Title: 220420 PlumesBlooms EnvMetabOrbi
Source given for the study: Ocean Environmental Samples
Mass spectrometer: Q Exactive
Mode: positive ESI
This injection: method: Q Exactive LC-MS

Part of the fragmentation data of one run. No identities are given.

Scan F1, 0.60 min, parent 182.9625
s (> 30 %): [134.999 162.994 172.978]
m (5–30 %): [98.978 116.988 142.035 144.983 149.008 153.010 160.046]
w (≤ 5 %): [132.050 140.003]

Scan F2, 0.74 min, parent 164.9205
s (> 30 %): [142.035 164.921]
m (5–30 %): [119.019 123.983 124.025]
w (≤ 5 %): [100.024 101.009 101.026 114.040 118.991 128.019 137.030 141.993 160.045]

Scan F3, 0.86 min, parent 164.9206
s (> 30 %): [142.035 164.921]
m (5–30 %): [114.040 119.019 128.019]
w (≤ 5 %): [86.993 101.008 105.003 123.983 124.025 137.012 160.045]

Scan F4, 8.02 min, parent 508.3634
s (> 30 %): [508.364]
m (5–30 %): [81.070 93.070 95.049 95.086 97.065 104.107 105.070 107.086 109.065 109.101 119.086 121.101 123.081 133.101 135.081 145.101 147.117 149.096 155.107 157.101 159.081 159.117 161.096 165.091 173.133 175.112 184.074 187.112 189.092 199.112 205.123 427.206 455.247 473.209 491.226]

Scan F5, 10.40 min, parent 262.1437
s (> 30 %): [262.144]
w (≤ 5 %): [85.102 91.891 113.060 160.120]
